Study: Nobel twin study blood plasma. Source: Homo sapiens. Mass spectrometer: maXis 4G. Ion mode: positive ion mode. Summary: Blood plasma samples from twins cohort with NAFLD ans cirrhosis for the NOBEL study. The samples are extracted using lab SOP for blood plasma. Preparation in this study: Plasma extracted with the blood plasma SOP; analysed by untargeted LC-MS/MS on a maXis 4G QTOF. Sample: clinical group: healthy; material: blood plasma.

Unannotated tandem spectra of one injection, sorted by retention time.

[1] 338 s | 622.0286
147.117;4%
161.135;5%
175.149;4%
201.164;5%
211.150;7%
215.179;8%
227.926;4%
229.160;5%
321.261;8%
339.268;21%
340.275;4%
414.302;100%
415.306;9%
432.309;37%
450.325;15%
540.006;10%
590.329;7%
622.029;78%

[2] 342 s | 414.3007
83.047;13%
86.097;14%
123.081;13%
140.007;13%
144.101;13%
149.136;15%
155.093;16%
180.110;16%
199.142;18%
203.144;20%
232.207;13%
235.128;21%
238.133;14%
253.159;17%
266.187;14%
274.060;13%
281.232;14%
321.257;22%
349.132;13%
363.213;21%
388.161;14%
414.305;100%

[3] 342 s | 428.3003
76.037;4%
85.027;8%
116.038;4%
123.081;8%
123.118;6%
132.056;4%
147.118;6%
161.131;5%
166.097;4%
175.151;7%
185.076;6%
196.108;4%
203.179;6%
237.116;4%
249.183;8%
288.203;4%
297.108;4%
339.268;8%
413.292;4%
414.307;33%
426.095;11%
428.302;100%

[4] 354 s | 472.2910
296.259;11%
470.288;100%

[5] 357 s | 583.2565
184.074;11%
185.074;5%
209.105;6%
212.096;6%
224.096;5%
227.119;8%
240.123;7%
253.138;4%
267.110;9%
269.137;6%
283.112;7%
292.145;4%
297.125;19%
298.127;6%
299.135;15%
300.140;10%
302.966;4%
352.043;5%
430.173;6%
449.196;4%
561.599;4%
583.259;100%

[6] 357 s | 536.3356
98.068;9%
104.106;38%
127.036;13%
162.079;11%
184.073;100%
258.108;10%
265.196;9%
286.070;11%
287.063;7%
335.252;9%
339.284;8%
388.105;12%
426.273;8%
475.237;15%
476.249;8%
512.327;8%
516.310;25%
517.328;10%
518.333;38%
519.335;10%
534.312;31%
536.331;97%

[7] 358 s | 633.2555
172.074;18%
184.070;13%
211.126;10%
224.095;11%
234.961;10%
243.056;10%
249.156;11%
253.140;11%
255.107;13%
284.115;10%
287.136;13%
297.122;10%
299.140;66%
315.261;13%
326.127;14%
345.149;10%
401.312;11%
429.167;13%
459.305;19%
597.246;9%
624.330;13%
633.254;100%

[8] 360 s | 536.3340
82.089;10%
104.106;21%
125.000;15%
174.125;10%
184.073;100%
187.098;12%
197.011;14%
199.151;12%
231.012;11%
281.244;16%
287.126;10%
316.191;12%
341.185;10%
352.036;10%
410.653;12%
438.305;13%
461.176;11%
516.315;13%
518.322;46%
519.333;15%
520.277;11%
536.331;51%

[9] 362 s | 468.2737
81.070;11%
103.050;13%
113.024;15%
123.077;13%
135.117;11%
145.064;15%
166.170;11%
191.105;13%
197.135;12%
207.171;13%
214.163;11%
217.084;15%
255.207;11%
267.110;12%
278.251;15%
293.242;12%
296.250;17%
314.272;11%
409.249;11%
465.257;11%
465.290;15%
468.271;100%

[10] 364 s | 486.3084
84.083;16%
95.085;17%
123.079;16%
136.117;18%
177.089;24%
184.074;14%
190.031;22%
255.215;15%
263.195;18%
268.007;15%
273.251;21%
292.260;27%
294.245;20%
304.134;19%
310.275;100%
311.272;37%
313.130;15%
347.093;15%
372.096;16%
384.978;15%
395.169;16%
468.297;18%

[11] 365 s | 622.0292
85.029;4%
125.992;2%
141.016;2%
225.933;3%
227.925;2%
228.910;2%
229.925;2%
245.938;2%
247.932;2%
267.939;2%
269.935;2%
413.978;2%
444.369;7%
455.980;2%
475.999;2%
477.988;3%
540.009;5%
558.018;2%
601.263;2%
619.272;2%
620.402;33%
622.029;100%

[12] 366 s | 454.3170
97.104;8%
111.088;7%
117.074;10%
155.014;10%
177.131;11%
211.170;9%
224.101;8%
227.148;8%
258.207;9%
305.223;10%
308.146;8%
322.265;8%
328.109;11%
332.136;8%
335.089;11%
355.153;10%
370.661;8%
373.202;8%
373.661;8%
377.223;8%
450.150;11%
454.316;100%

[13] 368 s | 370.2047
91.054;7%
119.086;11%
132.012;14%
159.093;7%
160.046;6%
163.103;7%
167.127;7%
181.106;7%
197.054;10%
207.140;12%
237.997;7%
251.137;9%
276.996;9%
277.187;8%
282.221;6%
309.181;7%
311.184;6%
313.161;6%
334.238;8%
355.260;11%
363.158;9%
370.205;100%

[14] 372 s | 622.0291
210.920;3%
212.918;2%
225.926;3%
227.928;2%
228.910;4%
229.920;3%
243.940;2%
245.940;4%
246.922;4%
248.916;3%
267.939;3%
269.938;3%
290.927;2%
309.952;2%
351.958;2%
393.971;3%
455.991;3%
475.999;3%
477.994;7%
540.004;10%
558.016;3%
622.032;100%

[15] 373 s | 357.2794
76.932;9%
81.069;11%
91.057;13%
115.028;10%
121.102;16%
127.077;14%
135.116;48%
149.142;9%
159.115;9%
161.135;15%
175.151;15%
218.201;9%
219.139;12%
221.114;11%
247.141;9%
247.177;21%
261.184;19%
312.171;9%
314.014;11%
321.223;9%
338.239;14%
357.277;100%

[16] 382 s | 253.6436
81.068;21%
96.088;11%
118.946;8%
131.993;7%
136.047;7%
139.041;17%
143.110;12%
145.048;9%
146.109;10%
154.055;17%
155.059;7%
177.125;10%
195.112;8%
199.150;16%
206.125;8%
209.119;43%
210.123;100%
211.116;16%
213.105;8%
233.123;14%
235.209;10%
237.183;11%

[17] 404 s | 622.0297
212.915;1%
225.933;2%
229.919;3%
243.941;3%
245.940;3%
246.922;2%
248.913;2%
254.926;2%
287.952;1%
289.940;3%
290.928;3%
329.956;2%
331.956;3%
333.954;2%
393.972;2%
413.975;2%
455.985;2%
477.989;3%
540.007;11%
541.014;2%
558.029;2%
622.030;100%

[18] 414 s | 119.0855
117.069;8%
119.085;100%

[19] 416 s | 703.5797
86.098;7%
98.986;5%
184.073;100%
185.078;20%
286.074;4%
309.080;5%
648.260;4%
701.423;6%
703.574;12%

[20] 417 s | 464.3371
125.001;8%
184.073;100%
428.320;14%
429.315;8%
446.334;6%

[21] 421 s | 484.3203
86.095;15%
105.112;31%
123.046;17%
124.938;16%
127.031;32%
138.050;21%
177.032;23%
184.072;36%
185.078;26%
186.105;43%
209.148;19%
233.127;22%
241.052;16%
244.133;15%
257.135;17%
272.932;17%
440.332;100%
441.338;83%
442.338;29%
445.290;18%
482.324;30%
484.326;77%

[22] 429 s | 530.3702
85.028;17%
119.090;10%
121.064;9%
140.071;12%
184.069;13%
231.212;10%
279.242;11%
308.137;10%
315.252;13%
352.313;11%
355.195;13%
387.294;9%
409.196;11%
410.653;12%
411.191;12%
413.248;13%
429.203;35%
449.255;11%
458.356;24%
465.230;22%
485.240;12%
530.369;100%

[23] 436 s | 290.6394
79.055;25%
86.096;40%
94.086;14%
104.106;83%
105.111;20%
112.990;63%
118.918;25%
124.998;23%
136.930;21%
139.032;34%
169.048;18%
180.957;42%
184.075;100%
191.054;17%
192.957;23%
198.967;14%
210.961;16%
228.978;23%
240.100;77%
252.094;15%
254.123;16%
265.140;14%

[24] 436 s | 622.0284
104.107;2%
184.076;3%
186.963;4%
212.913;3%
227.926;3%
245.939;3%
247.935;2%
254.923;3%
267.940;4%
269.939;2%
289.944;2%
311.946;4%
329.962;2%
393.969;3%
413.979;2%
455.994;3%
475.992;2%
477.991;6%
505.232;2%
540.004;14%
558.018;6%
622.029;100%

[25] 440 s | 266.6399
81.069;12%
86.098;12%
104.106;87%
105.111;20%
112.993;52%
124.997;16%
136.931;16%
139.036;17%
149.012;15%
154.941;20%
158.039;21%
167.044;42%
182.030;12%
184.073;100%
192.955;18%
193.173;12%
198.970;26%
240.100;61%
246.113;24%
249.142;12%
258.040;19%
258.126;13%

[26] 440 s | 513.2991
86.098;12%
104.107;100%
105.109;7%
124.998;7%
146.983;19%
162.948;15%
176.993;5%
184.074;53%
311.257;24%
312.264;6%
335.293;6%
364.026;5%
389.266;5%
390.266;10%
415.279;6%
447.181;6%
457.235;96%
458.228;10%
465.129;7%
467.362;7%
476.313;10%
513.293;54%

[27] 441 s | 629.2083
159.093;7%
198.112;5%
199.125;5%
211.121;12%
229.133;44%
230.137;9%
311.003;8%
312.008;5%
313.001;10%
325.021;5%
341.034;5%
342.994;6%
344.000;5%
344.995;15%
354.058;7%
382.055;89%
383.057;25%
384.054;100%
385.062;18%
626.335;7%
627.211;45%
629.207;47%

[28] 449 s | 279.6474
86.096;23%
104.107;26%
112.991;22%
118.921;19%
125.000;54%
131.001;7%
135.924;7%
136.931;12%
154.940;7%
162.946;15%
166.065;13%
167.042;12%
176.051;6%
180.959;10%
181.026;21%
184.074;90%
185.076;5%
198.968;16%
223.132;10%
240.100;100%
241.103;5%
271.140;9%

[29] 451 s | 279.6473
81.069;8%
86.096;27%
98.987;6%
104.106;21%
112.990;19%
118.921;20%
124.999;40%
136.931;23%
154.943;11%
162.946;16%
166.062;16%
180.957;21%
181.027;23%
184.074;100%
216.979;5%
224.107;5%
228.971;5%
240.100;90%
241.101;8%
254.998;8%
258.040;5%
271.146;13%

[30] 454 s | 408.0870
81.068;4%
118.920;4%
139.088;26%
157.081;7%
167.063;4%
178.031;11%
184.082;4%
185.073;56%
215.059;4%
224.080;4%
227.072;5%
237.103;4%
259.156;4%
281.228;4%
296.112;4%
312.847;4%
364.758;4%
389.270;6%
402.241;4%
406.089;6%
406.273;16%
408.087;100%

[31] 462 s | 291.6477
81.072;21%
93.070;33%
95.086;46%
97.067;22%
104.105;99%
109.099;32%
112.992;43%
118.921;58%
121.023;26%
124.999;64%
154.943;30%
169.940;24%
180.959;46%
184.074;100%
185.081;36%
188.960;23%
192.957;31%
229.208;23%
240.103;32%
245.079;26%
264.155;27%
275.200;23%

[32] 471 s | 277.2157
79.054;17%
93.071;20%
104.105;17%
119.086;8%
121.098;11%
135.117;15%
137.124;9%
139.076;8%
147.119;9%
149.133;12%
160.125;10%
166.061;8%
184.073;9%
195.135;9%
210.964;11%
226.940;9%
228.969;8%
236.984;8%
238.995;8%
259.207;8%
273.976;8%
277.216;100%

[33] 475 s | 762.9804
86.097;7%
104.107;100%
105.110;5%
162.946;10%
184.073;23%
313.275;11%
334.960;5%
449.197;4%
478.330;10%
515.317;6%
762.980;86%

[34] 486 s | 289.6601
81.071;18%
104.109;18%
109.100;16%
112.994;26%
123.114;19%
125.002;33%
136.927;22%
140.995;19%
142.997;16%
181.025;40%
184.073;34%
196.930;21%
214.936;20%
216.979;31%
225.996;17%
237.993;22%
240.098;100%
241.105;17%
256.002;70%
265.250;20%
280.133;30%
281.160;18%

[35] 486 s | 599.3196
104.108;8%
155.013;5%
184.073;31%
335.073;5%
339.290;100%
340.293;29%
419.253;5%
563.297;7%
581.309;11%
596.359;6%
596.426;7%
597.441;6%

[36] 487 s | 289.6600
86.096;43%
93.069;14%
104.109;45%
109.101;14%
121.103;25%
124.999;34%
131.002;30%
154.982;17%
181.026;17%
184.074;64%
198.928;19%
214.944;35%
224.002;15%
231.927;23%
237.999;15%
240.099;100%
241.081;19%
252.958;23%
256.001;32%
270.964;17%
272.992;18%
274.010;14%

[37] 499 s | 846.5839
86.097;6%
104.107;30%
146.982;8%
327.290;6%
471.285;29%
472.287;8%
473.263;48%
474.265;12%
530.358;48%
531.361;12%
532.338;100%
533.340;32%

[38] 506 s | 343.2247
77.040;35%
81.071;92%
91.052;35%
109.101;57%
123.116;35%
133.103;40%
173.125;38%
174.981;50%
181.093;41%
183.104;36%
184.075;75%
197.013;42%
203.128;36%
215.148;43%
219.082;40%
259.168;36%
301.140;57%
303.236;100%
325.217;100%
326.214;49%
341.206;55%
343.220;88%

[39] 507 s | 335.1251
79.052;7%
91.057;9%
95.084;13%
101.060;7%
107.086;8%
116.972;6%
128.062;7%
156.981;14%
161.125;10%
169.086;6%
179.000;10%
184.079;7%
203.185;8%
213.112;6%
227.053;7%
261.961;7%
279.208;11%
293.204;7%
297.124;8%
311.211;7%
333.278;7%
335.124;100%

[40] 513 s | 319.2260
81.072;14%
95.084;35%
109.104;13%
111.081;10%
117.072;13%
118.923;14%
123.115;12%
159.114;10%
166.063;11%
171.028;12%
187.147;21%
199.216;10%
201.090;10%
212.219;16%
215.038;13%
239.132;11%
255.193;10%
257.192;16%
266.140;11%
277.175;13%
303.242;13%
319.224;100%

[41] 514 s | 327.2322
91.053;11%
93.075;14%
105.066;16%
117.070;23%
121.064;11%
129.068;11%
143.085;17%
145.101;16%
159.121;13%
161.101;21%
169.101;12%
171.118;12%
173.133;11%
199.113;16%
199.148;11%
225.162;13%
243.146;10%
247.171;11%
265.202;16%
268.214;18%
309.222;16%
327.232;100%

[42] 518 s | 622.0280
125.001;5%
184.073;47%
185.079;3%
227.926;6%
228.908;4%
230.931;3%
264.270;3%
267.941;3%
274.936;3%
289.939;3%
290.929;3%
331.958;3%
351.965;3%
413.982;3%
457.985;3%
477.990;5%
540.010;9%
541.014;3%
619.305;6%
620.323;4%
620.391;18%
622.030;100%

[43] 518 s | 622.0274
86.096;3%
124.998;2%
140.068;2%
184.073;26%
185.945;1%
212.913;2%
227.927;2%
228.909;1%
229.921;1%
245.938;5%
246.913;1%
254.933;2%
290.925;2%
309.953;2%
331.950;2%
413.977;2%
464.339;1%
477.990;3%
540.004;5%
619.317;4%
620.390;13%
622.031;100%

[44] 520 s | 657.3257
159.042;15%
175.145;14%
184.072;86%
185.079;14%
202.111;15%
211.096;14%
302.103;14%
304.128;15%
348.157;31%
373.194;38%
376.303;13%
431.198;15%
445.222;20%
473.219;15%
478.219;16%
478.825;14%
504.290;15%
539.279;13%
583.253;18%
584.248;19%
654.397;16%
657.326;100%

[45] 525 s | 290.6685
85.100;38%
86.097;74%
104.100;35%
112.991;75%
118.920;43%
119.084;31%
125.000;36%
137.002;41%
141.047;37%
154.945;42%
162.952;36%
181.040;38%
184.073;100%
210.965;76%
215.021;34%
217.073;35%
218.869;36%
240.099;70%
256.033;59%
267.284;31%
282.163;74%
286.031;33%

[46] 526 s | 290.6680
85.102;100%
104.107;73%
112.987;39%
121.095;38%
131.000;33%
136.928;60%
140.983;40%
149.130;48%
153.000;33%
158.030;35%
162.949;56%
167.036;38%
184.072;70%
185.077;31%
192.917;31%
228.979;73%
236.997;37%
240.061;34%
240.103;34%
255.997;57%
258.038;43%
282.171;76%

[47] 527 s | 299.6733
95.088;17%
104.105;64%
112.991;51%
125.001;29%
136.932;81%
156.105;13%
158.038;25%
162.949;22%
166.064;26%
167.040;20%
180.956;14%
184.041;13%
184.072;100%
240.096;30%
244.957;17%
256.023;16%
258.045;17%
263.180;13%
282.164;29%
289.268;13%
291.170;100%
299.674;65%

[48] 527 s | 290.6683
111.079;22%
112.991;65%
118.920;27%
125.002;35%
131.000;22%
136.930;50%
149.132;27%
154.944;27%
162.948;47%
164.022;28%
167.033;65%
178.121;22%
180.910;23%
184.071;100%
204.018;27%
217.076;33%
222.030;22%
228.979;40%
240.099;37%
254.988;24%
271.246;33%
282.890;26%

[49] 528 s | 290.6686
95.087;40%
104.111;81%
112.988;52%
118.921;69%
133.095;43%
135.118;65%
166.104;36%
167.039;79%
180.956;42%
184.071;100%
213.947;69%
233.148;57%
237.086;50%
240.101;44%
270.959;45%
272.993;49%
281.273;46%
281.871;41%
282.164;98%
282.324;38%
286.017;39%
288.969;47%

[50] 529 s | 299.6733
95.084;62%
109.103;41%
112.989;28%
113.995;28%
135.109;29%
142.083;25%
149.034;38%
154.944;38%
158.038;33%
165.025;41%
167.048;26%
181.025;27%
184.067;38%
196.136;28%
214.014;32%
243.139;32%
253.258;55%
257.146;34%
265.263;32%
281.243;44%
291.168;70%
299.674;100%

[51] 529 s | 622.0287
125.000;7%
184.074;100%
185.077;7%
540.001;5%
622.029;68%

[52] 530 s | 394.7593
97.101;30%
113.065;27%
143.073;39%
153.089;25%
155.109;26%
158.038;24%
171.032;27%
174.881;22%
184.074;62%
216.981;31%
290.979;22%
291.060;33%
291.169;49%
291.313;25%
299.675;100%
308.676;34%
345.215;35%
350.332;23%
357.239;25%
359.241;40%
379.213;23%
392.287;47%

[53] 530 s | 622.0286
125.000;7%
184.074;89%
185.078;5%
227.930;4%
245.937;4%
287.948;4%
475.997;6%
477.996;4%
540.002;8%
558.020;5%
622.029;100%

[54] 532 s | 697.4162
86.096;4%
125.000;10%
184.075;100%
185.076;5%
513.362;7%
694.474;8%
695.472;4%
697.414;67%

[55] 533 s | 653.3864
83.084;4%
89.063;3%
99.041;2%
104.108;2%
123.113;2%
125.000;2%
139.036;2%
146.980;2%
184.072;21%
221.140;2%
287.153;2%
299.673;3%
351.209;2%
518.324;2%
581.296;3%
608.384;3%
617.293;2%
619.750;3%
649.457;8%
650.440;9%
651.455;8%
653.389;100%

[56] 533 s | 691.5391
184.074;100%
185.075;7%
691.543;18%

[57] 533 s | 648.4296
86.096;7%
125.001;11%
184.074;100%
185.076;5%
321.240;5%
603.402;4%
646.407;36%
648.428;41%

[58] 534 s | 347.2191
77.007;5%
109.064;4%
121.102;3%
123.083;4%
131.088;4%
148.121;4%
163.114;7%
165.128;4%
179.150;6%
180.962;5%
185.131;4%
189.121;6%
191.111;5%
210.148;5%
221.083;4%
227.032;4%
241.190;3%
257.050;5%
278.150;5%
287.237;7%
301.215;3%
347.222;100%

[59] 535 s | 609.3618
86.095;4%
104.106;3%
125.000;3%
125.094;3%
183.066;3%
184.074;63%
280.163;3%
287.116;3%
305.253;3%
331.223;3%
389.263;3%
420.256;3%
435.325;3%
606.362;4%
606.418;17%
607.297;3%
607.339;3%
607.419;10%
607.475;3%
609.364;100%

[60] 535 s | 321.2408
82.022;5%
83.086;3%
109.099;4%
117.075;5%
165.084;3%
179.137;4%
207.031;3%
237.179;4%
240.991;5%
261.139;5%
265.255;4%
273.180;3%
274.037;4%
299.681;4%
300.166;7%
303.228;4%
307.264;5%
310.140;5%
319.184;5%
319.221;9%
319.258;3%
321.243;100%
